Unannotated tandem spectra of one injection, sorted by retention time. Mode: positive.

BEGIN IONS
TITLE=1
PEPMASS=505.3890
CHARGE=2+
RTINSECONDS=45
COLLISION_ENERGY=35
133.0852 999
166.1957 112
171.9340 124
173.4623 345
177.1112 487
181.0961 119
199.1249 154
221.1372 242
238.4644 116
282.2506 117
334.5775 112
340.2073 152
353.2761 143
362.2220 227
440.8475 130
495.1945 136
503.3049 190
503.3786 126
547.3311 191
787.2711 148
805.7022 156
992.7460 213
END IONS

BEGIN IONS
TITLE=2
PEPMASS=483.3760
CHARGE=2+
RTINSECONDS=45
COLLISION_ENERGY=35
96.2443 52
99.4369 50
104.6000 60
122.5616 67
133.0850 404
173.4585 999
177.1111 181
185.5621 85
186.7244 95
198.4421 89
201.6166 84
205.9057 121
210.6570 80
219.6922 99
229.3223 115
245.4214 95
246.6767 84
308.8268 109
347.6045 101
396.7103 99
589.4487 123
920.9358 104
END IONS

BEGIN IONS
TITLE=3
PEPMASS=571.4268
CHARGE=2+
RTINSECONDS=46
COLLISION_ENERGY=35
117.0904 104
119.2221 58
133.0851 597
134.0884 114
145.3677 52
164.5168 62
173.4620 999
177.1112 175
182.9309 55
195.7822 67
199.1242 61
221.1373 121
283.1738 71
370.7614 64
412.7045 74
419.9715 79
428.7625 103
563.2972 76
563.9153 75
905.6950 104
949.7198 75
1049.3525 80
END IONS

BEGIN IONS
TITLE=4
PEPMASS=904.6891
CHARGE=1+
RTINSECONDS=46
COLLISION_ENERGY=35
133.0853 999
187.9182 912
347.9496 964
377.1317 948
844.1494 856
895.9901 986
END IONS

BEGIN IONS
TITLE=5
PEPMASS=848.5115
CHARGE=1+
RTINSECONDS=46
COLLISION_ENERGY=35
89.0312 312
89.0592 332
95.9179 430
96.0226 376
105.0693 999
133.0852 823
179.2252 652
245.2346 743
295.0721 761
320.2612 807
521.3348 764
595.1225 726
END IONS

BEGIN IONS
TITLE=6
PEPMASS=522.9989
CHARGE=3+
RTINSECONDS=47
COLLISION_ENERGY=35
131.5983 74
133.0852 473
133.3854 82
152.2988 75
154.7752 83
156.6213 85
173.4596 999
177.1111 307
178.1149 94
195.4433 96
201.6500 85
221.1366 139
232.0573 93
236.2815 91
390.8384 98
423.7205 107
432.0296 99
683.8834 131
1075.4027 117
1105.1246 131
1222.0952 115
1382.1090 113
END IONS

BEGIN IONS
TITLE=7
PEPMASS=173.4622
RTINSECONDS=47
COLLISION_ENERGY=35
51.0220 999
56.0321 884
70.0681 993
134.8253 931
136.8214 922
END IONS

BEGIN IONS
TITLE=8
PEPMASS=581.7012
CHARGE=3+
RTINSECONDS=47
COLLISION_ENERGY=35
173.4574 812
173.4646 848
177.1115 966
188.2322 593
190.4670 534
195.5128 563
198.8744 589
213.3415 544
221.1381 758
262.0852 703
282.2797 923
407.5143 599
537.5320 999
643.8513 743
1027.8942 700
1082.1364 727
1677.4259 766
END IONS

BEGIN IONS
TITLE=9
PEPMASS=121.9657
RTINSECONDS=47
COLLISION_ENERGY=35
50.8759 723
54.8759 811
55.8502 811
56.9560 999
57.0919 724
66.1647 855
77.1384 766
80.2233 763
87.4579 843
87.5506 832
88.3742 754
88.5073 761
END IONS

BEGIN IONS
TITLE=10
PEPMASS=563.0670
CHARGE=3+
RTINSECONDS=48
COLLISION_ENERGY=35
142.8842 100
144.5270 112
167.3760 105
172.9761 112
173.4631 999
173.8396 106
177.1113 319
178.0368 129
199.1249 162
209.5742 131
213.9065 110
221.1372 150
245.4313 112
253.2652 114
375.6147 125
547.3315 606
580.2866 136
1093.9844 146
1335.6945 156
END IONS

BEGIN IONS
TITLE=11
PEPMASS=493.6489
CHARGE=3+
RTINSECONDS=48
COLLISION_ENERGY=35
129.9715 154
129.9774 163
131.7609 239
133.0853 752
168.1059 254
173.4573 999
173.4684 378
177.1114 385
206.2235 209
209.6150 184
221.1360 273
238.5789 193
245.2044 220
256.1084 228
318.7910 220
340.3518 192
341.5302 235
974.8344 303
1031.0626 254
1181.8823 263
1278.1064 286
END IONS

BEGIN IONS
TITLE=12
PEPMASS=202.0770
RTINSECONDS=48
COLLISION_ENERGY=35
56.9325 34
72.0244 33
81.9044 33
89.8705 34
105.0608 32
124.8419 35
153.1887 28
202.0770 999
END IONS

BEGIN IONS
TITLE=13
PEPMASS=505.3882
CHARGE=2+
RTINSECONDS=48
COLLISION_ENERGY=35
102.8112 66
103.7068 61
113.5785 84
125.7375 83
126.8711 68
133.0852 830
154.3069 96
173.1894 87
173.4624 999
177.1113 425
186.7930 106
199.1243 135
221.1371 258
304.3615 108
362.2221 314
362.7225 149
370.3902 121
384.4102 111
503.3064 168
547.3293 158
629.1869 119
END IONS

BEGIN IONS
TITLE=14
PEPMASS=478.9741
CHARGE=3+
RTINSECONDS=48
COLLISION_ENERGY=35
133.0851 999
144.6317 343
147.3315 509
147.3400 440
147.3495 594
147.3580 772
147.3671 610
147.3764 462
171.7777 361
173.4601 981
177.1110 876
196.4929 351
220.1810 339
221.1376 585
258.3933 417
258.4148 342
280.7971 432
411.9198 442
427.8888 439
582.3630 389
600.7818 375
1046.9240 408
END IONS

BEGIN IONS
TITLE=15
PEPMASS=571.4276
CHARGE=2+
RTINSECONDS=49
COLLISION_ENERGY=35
108.8774 61
127.2702 54
133.0853 677
136.5115 54
167.0558 77
172.1934 68
173.4618 999
177.1113 275
178.1149 113
180.8226 68
199.1246 98
200.5171 83
221.1378 156
225.5574 103
414.0964 95
428.7618 100
563.4155 184
681.5169 90
949.7170 100
993.7452 95
END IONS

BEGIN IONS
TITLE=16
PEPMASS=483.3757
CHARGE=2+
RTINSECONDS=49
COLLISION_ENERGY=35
133.0851 719
134.8259 181
135.6255 186
139.1344 188
143.3492 201
173.4619 999
212.0383 234
214.0560 226
283.1739 590
295.2487 224
302.4187 257
411.0424 242
433.1685 236
443.2796 227
447.3050 260
459.2804 240
513.5364 245
521.2199 246
576.0468 261
633.8206 262
727.9552 240
731.9901 252
END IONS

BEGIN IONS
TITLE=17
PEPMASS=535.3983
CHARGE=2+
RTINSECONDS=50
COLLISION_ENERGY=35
103.3356 128
115.2943 145
127.9638 166
131.2975 156
133.0852 685
158.2973 150
168.4240 177
173.4569 999
173.4660 370
177.1117 399
178.1137 176
182.8764 184
197.6100 225
198.4619 183
221.1376 303
230.3841 205
254.7172 177
333.3094 228
538.0129 235
656.5576 293
898.3816 314
END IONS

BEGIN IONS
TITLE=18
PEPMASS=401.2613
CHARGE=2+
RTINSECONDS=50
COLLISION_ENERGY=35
88.2987 258
88.3917 210
89.0592 971
93.2252 234
108.7220 261
110.1634 266
110.1909 276
115.6407 269
123.6179 336
126.4088 404
133.0853 732
147.3411 554
147.3509 610
147.3598 886
147.3688 455
147.3777 524
165.8096 378
173.4598 999
203.6057 421
223.5610 463
256.6068 444
739.2002 543
END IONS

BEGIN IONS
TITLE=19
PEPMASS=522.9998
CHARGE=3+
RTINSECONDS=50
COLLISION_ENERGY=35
133.0851 706
134.6077 99
135.4493 117
160.4751 146
171.6310 115
173.4579 999
173.4670 226
177.1112 330
204.9779 141
221.1370 212
231.2834 133
254.2660 130
256.8296 127
271.3371 152
345.5825 148
535.6174 172
575.4011 158
592.9182 163
1287.6411 188
END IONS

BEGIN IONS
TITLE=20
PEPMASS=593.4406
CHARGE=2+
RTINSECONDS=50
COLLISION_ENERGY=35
113.6109 234
115.5136 251
125.3175 333
130.3160 306
133.0849 999
134.0886 301
140.0848 293
142.2814 304
143.5089 279
147.3452 479
147.3539 435
147.3641 744
147.3738 600
147.3840 347
173.4587 639
177.1117 480
211.7889 301
270.6757 404
439.4510 384
464.4339 386
633.0544 382
974.4708 422
END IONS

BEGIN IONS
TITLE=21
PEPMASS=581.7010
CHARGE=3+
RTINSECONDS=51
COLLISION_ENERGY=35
154.3380 75
155.0986 112
162.4950 70
162.5626 92
173.4618 999
177.1109 101
199.1241 135
202.8074 103
207.6780 99
221.1374 189
224.3067 93
250.6402 91
317.1847 88
325.7896 99
338.2686 101
366.8839 95
379.3156 96
445.1855 110
470.3840 99
701.8536 105
1067.4071 103
1440.0260 107
END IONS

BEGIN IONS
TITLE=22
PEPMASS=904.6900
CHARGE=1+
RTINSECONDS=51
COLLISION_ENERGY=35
94.0502 410
98.0083 380
101.0291 377
104.8581 367
244.1894 577
258.8495 601
280.2049 613
362.8498 654
393.7621 591
413.9615 711
465.1725 682
490.8062 655
550.1475 658
554.8385 580
864.3446 765
888.6644 999
END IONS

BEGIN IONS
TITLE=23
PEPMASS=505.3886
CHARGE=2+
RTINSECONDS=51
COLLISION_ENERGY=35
133.0853 999
139.7193 107
152.2129 109
160.0175 103
173.4590 378
177.1113 488
181.3314 110
199.1248 331
221.1375 349
229.1840 125
245.0286 131
255.6319 115
312.3043 131
321.7397 140
352.2718 138
362.2217 406
433.3254 132
487.7062 154
564.3571 171
652.4028 161
658.4267 138
941.8223 151
END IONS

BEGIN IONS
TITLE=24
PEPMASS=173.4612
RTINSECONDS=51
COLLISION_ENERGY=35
57.7628 287
59.4609 315
60.2271 289
62.4687 300
65.2176 361
69.5444 254
71.0109 263
77.6151 328
157.2429 291
173.4639 999
END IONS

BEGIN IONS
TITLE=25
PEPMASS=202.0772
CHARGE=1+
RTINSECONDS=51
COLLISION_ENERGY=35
54.5321 32
63.2197 33
68.8244 33
73.3160 40
74.8356 33
109.0271 32
114.6227 29
131.4867 29
145.9382 33
147.3318 39
147.3408 40
147.3490 49
147.3602 74
147.3680 56
147.3773 46
147.3960 30
173.4639 51
188.3374 35
202.0768 999
END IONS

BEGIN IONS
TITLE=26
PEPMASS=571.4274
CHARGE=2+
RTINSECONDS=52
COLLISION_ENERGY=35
133.0853 728
172.9581 111
173.4577 999
173.4668 314
177.1114 558
199.1245 226
221.1372 286
229.6511 114
235.7182 109
243.1501 162
292.9377 136
394.3271 147
418.3126 116
428.7625 163
488.4061 120
563.4178 117
609.3872 119
635.3802 122
658.7963 117
681.4141 127
691.6360 133
949.7167 153
END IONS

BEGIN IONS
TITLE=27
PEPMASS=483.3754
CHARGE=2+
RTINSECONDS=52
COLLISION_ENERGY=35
111.1286 109
118.9749 131
133.0852 834
143.7351 135
166.5459 152
173.4548 275
173.4638 999
174.4650 154
179.8800 155
193.3307 198
221.1380 192
283.1738 323
355.5558 207
492.5262 258
757.9310 203
END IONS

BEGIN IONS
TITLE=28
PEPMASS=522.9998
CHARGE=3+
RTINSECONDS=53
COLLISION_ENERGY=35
133.0852 427
152.9123 69
153.6619 74
163.5660 82
164.5128 78
173.4601 999
177.1117 214
178.8138 74
183.8157 71
202.3055 74
214.5002 78
221.1375 213
237.9779 86
266.5838 87
286.1708 80
309.1881 83
396.2390 85
594.7484 86
626.9329 92
798.2484 91
864.2745 107
1504.5375 101
END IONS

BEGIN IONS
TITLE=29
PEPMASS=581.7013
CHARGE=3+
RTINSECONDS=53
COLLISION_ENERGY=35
172.6120 160
173.4556 619
173.4651 999
177.1109 339
183.3323 132
192.7081 145
194.5058 180
199.1250 235
221.1386 168
228.2020 180
265.1631 202
279.6161 165
282.2777 291
384.7207 181
397.0885 190
647.2506 182
1096.0261 208
1272.1599 192
END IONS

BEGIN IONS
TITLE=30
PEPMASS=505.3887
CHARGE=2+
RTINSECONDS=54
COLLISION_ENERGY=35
133.0852 999
144.3873 123
173.4554 575
173.4650 962
177.1113 366
179.6071 118
210.3458 118
216.7030 124
219.1218 115
221.1377 350
230.5862 141
251.2807 133
285.6828 135
309.3070 135
362.2217 522
362.7234 144
547.3322 129
556.5954 128
564.3573 181
591.3548 246
638.9271 161
828.7194 134
END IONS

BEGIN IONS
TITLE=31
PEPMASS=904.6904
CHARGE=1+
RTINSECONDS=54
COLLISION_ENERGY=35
98.8873 500
101.9739 468
133.0849 999
160.0877 737
411.2566 914
477.9431 760
508.7116 843
641.0136 950
END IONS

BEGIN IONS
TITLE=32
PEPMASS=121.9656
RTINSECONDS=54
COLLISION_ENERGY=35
52.8054 946
53.7647 815
66.6621 839
85.4606 880
88.2553 778
90.4477 999
END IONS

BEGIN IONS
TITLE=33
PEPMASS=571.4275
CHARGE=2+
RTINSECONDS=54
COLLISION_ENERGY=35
117.0907 160
133.0852 999
147.9662 100
155.8224 99
158.3944 100
169.0072 96
173.4605 466
174.3315 102
177.1113 400
210.2752 103
221.1375 197
224.8763 128
232.9481 122
239.9193 115
243.1496 134
283.1729 139
291.9021 144
318.7131 128
428.7615 162
505.5856 132
510.6461 127
563.4170 203
END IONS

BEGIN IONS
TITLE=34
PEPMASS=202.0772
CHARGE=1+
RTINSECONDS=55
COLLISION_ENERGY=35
53.4744 35
55.5507 31
63.9240 31
70.9823 32
81.2344 30
94.4447 27
107.2563 35
107.2696 34
173.4577 83
173.4658 65
202.0768 999
END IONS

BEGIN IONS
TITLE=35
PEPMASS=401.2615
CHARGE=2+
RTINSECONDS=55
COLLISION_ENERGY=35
87.8680 255
89.0591 849
93.0487 307
95.2150 319
99.8159 298
101.7564 321
108.2787 395
117.4567 386
127.4313 385
131.9536 449
133.0851 744
133.5661 492
140.9050 582
173.4639 999
215.1719 577
224.7906 613
289.9102 560
312.2980 590
555.6466 592
END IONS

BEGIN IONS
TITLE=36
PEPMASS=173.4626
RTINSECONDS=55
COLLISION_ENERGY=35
52.4606 176
63.4019 159
64.3722 174
89.2782 189
91.7753 175
104.0038 159
121.2858 172
122.2620 138
162.4950 176
173.4602 999
END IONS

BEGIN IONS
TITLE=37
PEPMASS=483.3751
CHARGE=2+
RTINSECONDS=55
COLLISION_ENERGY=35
106.9076 59
114.3853 61
114.4577 58
114.9706 57
117.6712 60
118.2157 54
131.0689 81
133.0851 426
133.5576 61
136.5020 69
149.8527 69
154.8237 73
173.4609 999
177.1112 196
186.2258 85
221.1371 107
262.7114 89
283.1736 137
284.1769 103
340.2095 142
597.7026 89
END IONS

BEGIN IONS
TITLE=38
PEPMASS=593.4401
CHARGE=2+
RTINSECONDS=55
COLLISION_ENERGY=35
113.9985 44
117.9567 46
120.2039 44
123.4191 49
133.0853 183
133.5813 60
173.4619 999
177.1115 105
189.2321 56
196.2677 50
200.2526 62
219.4336 66
244.2446 68
258.7026 64
287.3251 70
333.6660 70
411.0332 70
416.2419 66
441.2114 86
846.9968 74
918.3438 73
1031.3523 72
END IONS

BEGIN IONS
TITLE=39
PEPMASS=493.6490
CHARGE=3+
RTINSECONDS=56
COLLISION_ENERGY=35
126.6964 247
131.8533 235
133.0850 999
133.1539 220
134.7818 224
136.6812 204
144.5885 230
147.3366 442
147.3439 365
147.3535 574
147.3619 547
147.3716 380
147.3796 190
147.4132 205
173.4608 596
177.1113 839
225.9246 296
427.5118 327
548.4598 296
1137.2843 303
1346.5354 326
1385.7229 370
END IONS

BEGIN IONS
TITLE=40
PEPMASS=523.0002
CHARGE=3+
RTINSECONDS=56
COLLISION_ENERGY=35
133.0851 433
148.3220 98
151.5963 91
151.7886 81
166.6660 97
169.4278 87
170.4569 77
173.4582 999
173.4672 216
177.1112 134
207.3063 103
221.1375 121
247.5518 102
274.9279 97
305.5296 111
328.6066 99
331.1244 102
331.6857 106
367.6817 109
378.5399 104
916.1482 140
1073.7644 117
END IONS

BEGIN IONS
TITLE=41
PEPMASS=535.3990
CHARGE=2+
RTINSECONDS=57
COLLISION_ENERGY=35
111.1841 53
115.0093 67
125.5232 60
127.8083 56
133.0853 229
138.8827 64
139.5945 62
141.2002 68
169.2814 73
173.4605 999
177.1116 99
198.3327 79
207.8657 79
221.1373 154
255.0533 81
331.2422 76
346.7813 79
359.8491 79
395.3727 83
741.3923 93
902.3875 88
END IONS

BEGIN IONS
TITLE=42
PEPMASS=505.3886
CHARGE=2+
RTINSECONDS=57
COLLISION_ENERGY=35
104.9494 59
111.0169 65
114.0268 57
115.5479 64
117.0904 101
122.4751 59
125.2467 59
133.0852 726
155.0979 109
161.8331 80
161.9947 87
173.4627 999
177.1112 383
199.1241 143
216.6381 89
221.1378 309
265.1647 80
284.8676 97
362.2213 277
392.3740 85
434.7858 85
591.3555 136
END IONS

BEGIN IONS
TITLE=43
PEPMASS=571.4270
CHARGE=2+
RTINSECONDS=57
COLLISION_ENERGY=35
108.0466 76
109.7459 92
111.7792 87
112.3531 75
124.1395 92
133.0851 512
173.4636 999
177.1113 218
181.4913 111
225.4023 102
262.8980 107
303.6682 125
326.7699 127
330.9710 135
375.0251 130
563.4177 122
563.9187 136
713.4575 119
END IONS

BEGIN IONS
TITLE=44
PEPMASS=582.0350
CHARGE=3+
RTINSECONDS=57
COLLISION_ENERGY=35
147.0953 84
173.4621 999
177.1112 225
204.2815 89
212.9150 87
230.1523 89
253.0492 99
282.2777 134
545.5920 135
565.1244 104
826.1890 113
1091.8533 111
END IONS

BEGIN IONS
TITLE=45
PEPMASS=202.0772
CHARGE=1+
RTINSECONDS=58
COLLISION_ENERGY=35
53.9891 30
61.8668 31
71.1666 28
72.0577 31
77.1689 31
136.3132 28
172.6992 30
173.4577 55
173.4651 39
174.5054 30
202.0768 999
END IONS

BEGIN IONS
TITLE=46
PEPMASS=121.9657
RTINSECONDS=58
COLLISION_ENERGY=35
51.9406 708
54.9550 691
94.0645 999
96.0268 871
END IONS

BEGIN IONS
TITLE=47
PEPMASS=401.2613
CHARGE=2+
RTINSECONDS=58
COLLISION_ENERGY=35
89.0593 704
94.2048 150
97.6132 148
102.0632 184
104.4342 191
125.3519 228
130.1722 207
133.0850 555
143.0200 223
148.8529 266
148.8596 270
153.3506 221
156.6867 220
169.1346 233
170.1371 245
173.4582 999
179.1296 279
252.8289 291
263.0442 333
286.7520 339
543.2329 362
588.7751 366
END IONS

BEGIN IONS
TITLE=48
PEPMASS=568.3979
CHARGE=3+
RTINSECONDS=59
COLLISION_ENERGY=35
140.2708 276
146.0394 309
153.1548 291
159.0966 296
173.4641 379
184.0942 311
210.0625 337
210.1478 322
221.5803 324
353.2159 412
548.3368 431
551.4487 999
587.4047 375
641.8696 420
922.7066 453
1447.6213 432
1647.5427 429
END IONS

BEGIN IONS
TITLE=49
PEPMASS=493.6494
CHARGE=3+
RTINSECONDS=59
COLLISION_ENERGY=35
127.8257 108
133.0853 502
142.1593 117
157.3182 115
159.3275 106
159.7519 121
160.5380 114
173.4551 389
173.4644 999
177.1106 179
192.6308 117
192.6407 144
221.1369 282
263.6870 167
284.7538 138
317.6522 160
468.1106 186
478.8645 162
642.5830 161
774.4506 161
1277.5131 215
1410.6318 231
END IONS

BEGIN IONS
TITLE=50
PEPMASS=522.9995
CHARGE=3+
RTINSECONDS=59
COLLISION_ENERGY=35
133.0852 999
166.1508 162
173.4569 949
173.4662 553
177.1112 466
199.1251 328
221.1373 359
243.1495 198
251.6643 223
278.0227 178
278.2763 177
287.9170 192
303.5312 165
328.2770 205
353.2170 208
362.8076 213
402.5300 200
591.3553 226
794.7640 186
881.7231 190
916.9578 199
1261.5325 219
END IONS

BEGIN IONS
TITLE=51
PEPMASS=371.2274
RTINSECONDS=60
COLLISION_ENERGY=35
65.0851 582
79.0026 722
79.0952 644
80.9925 716
88.9447 633
89.0593 999
95.0138 799
165.0264 639
179.0411 609
END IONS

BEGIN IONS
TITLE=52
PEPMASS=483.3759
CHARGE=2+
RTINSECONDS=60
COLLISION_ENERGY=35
107.6181 84
121.1471 86
130.8750 90
132.2547 83
133.0852 306
135.6857 99
173.4581 999
173.4671 256
176.7633 101
177.1116 169
192.0875 111
195.2231 108
221.1375 166
283.1749 121
293.5369 115
351.1663 116
353.2982 115
408.8634 126
428.1747 116
550.4495 122
729.6013 125
935.9528 126
END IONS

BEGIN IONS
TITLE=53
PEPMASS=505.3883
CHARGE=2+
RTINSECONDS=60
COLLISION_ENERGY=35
133.0853 999
173.4561 549
173.4658 512
177.1115 515
189.6989 112
196.2587 107
199.1244 148
205.2315 101
221.1374 254
237.8932 112
243.1496 166
256.1073 117
304.5408 129
362.2204 276
362.7248 157
481.1317 145
489.7477 154
511.9606 129
591.3566 243
817.6396 147
837.4073 114
969.8774 135
END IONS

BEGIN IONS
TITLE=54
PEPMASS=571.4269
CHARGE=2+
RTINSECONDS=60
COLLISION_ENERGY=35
117.0902 161
119.1999 90
133.0853 613
134.0884 148
173.4604 999
177.0431 87
177.1112 425
199.6944 91
202.8157 117
221.1375 132
221.6397 119
222.1410 96
248.0577 108
347.7793 114
358.0246 118
462.8922 113
507.1146 102
581.8572 99
724.9794 122
861.6681 154
949.7183 121
993.7512 150
END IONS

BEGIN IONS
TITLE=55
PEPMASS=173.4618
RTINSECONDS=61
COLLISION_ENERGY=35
78.0467 819
88.9604 837
108.0975 999
127.1216 796
END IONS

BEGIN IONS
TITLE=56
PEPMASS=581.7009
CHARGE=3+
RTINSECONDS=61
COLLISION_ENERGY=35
173.4536 206
173.4626 999
177.1115 265
181.5968 102
199.1249 114
208.9365 106
221.1378 226
240.9804 106
254.4651 152
301.3302 114
316.6445 104
370.7696 103
525.7414 116
622.9341 118
811.1148 116
1270.3574 113
1438.7632 123
1508.5898 136
1532.8835 120
END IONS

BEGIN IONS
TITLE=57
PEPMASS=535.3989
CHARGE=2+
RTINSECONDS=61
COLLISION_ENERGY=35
133.0852 999
147.3420 382
147.3528 290
147.3609 624
147.3701 369
147.3785 303
166.8439 258
173.4629 555
174.9405 267
177.1116 321
236.6891 333
245.0811 280
256.6925 281
282.8138 316
283.5754 331
299.0607 371
300.4570 343
433.7458 328
448.2141 298
527.3861 524
629.7917 311
689.7869 288
END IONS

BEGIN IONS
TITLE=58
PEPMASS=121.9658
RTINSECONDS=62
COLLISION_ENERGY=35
93.0565 723
94.0648 999
95.8768 707
END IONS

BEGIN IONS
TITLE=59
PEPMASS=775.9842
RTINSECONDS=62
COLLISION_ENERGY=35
87.0436 385
89.0592 819
133.0852 999
157.9735 311
177.1110 299
250.9767 363
299.0601 541
310.0764 378
355.0688 810
END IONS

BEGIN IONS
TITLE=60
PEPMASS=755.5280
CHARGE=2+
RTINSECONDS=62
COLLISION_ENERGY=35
133.0852 472
133.2901 115
145.3528 150
152.7285 109
172.9128 117
173.4555 600
173.4651 999
177.1112 312
211.7600 147
215.7832 167
308.2353 137
435.2328 175
450.7621 158
543.2310 154
979.6973 194
1215.3073 199
1474.7916 182
END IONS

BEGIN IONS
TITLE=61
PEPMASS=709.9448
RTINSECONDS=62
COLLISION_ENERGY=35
89.0598 999
133.0863 514
157.9343 86
177.1122 188
199.1255 141
221.1387 92
241.2340 81
414.8780 89
496.2729 105
601.3351 111
608.3961 102
628.2485 89
664.4582 191
END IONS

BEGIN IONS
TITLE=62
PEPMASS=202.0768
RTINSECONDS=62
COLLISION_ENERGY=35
81.0004 30
96.1343 31
160.8499 29
168.1981 36
202.0769 999
END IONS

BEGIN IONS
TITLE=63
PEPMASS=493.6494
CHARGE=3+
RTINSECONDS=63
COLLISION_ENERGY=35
128.4900 68
133.0852 418
137.2023 74
142.0917 65
173.4622 999
176.8225 80
177.1116 263
221.1374 192
233.8010 87
258.4886 90
264.7404 85
298.0042 77
299.1109 88
896.7958 108
1117.9178 92
END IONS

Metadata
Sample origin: Homo sapiens
Mass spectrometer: Obitrap ID-X Tribrid
Study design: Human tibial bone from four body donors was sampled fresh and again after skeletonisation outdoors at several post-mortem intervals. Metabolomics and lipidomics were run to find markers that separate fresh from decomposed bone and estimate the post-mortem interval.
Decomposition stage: Fresh
Clinical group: deceased body donor
Method: HILIC, positive ESI, metabolomics
Time: 2-10 days (fresh, pre-placement)
Material: tibial bone
Data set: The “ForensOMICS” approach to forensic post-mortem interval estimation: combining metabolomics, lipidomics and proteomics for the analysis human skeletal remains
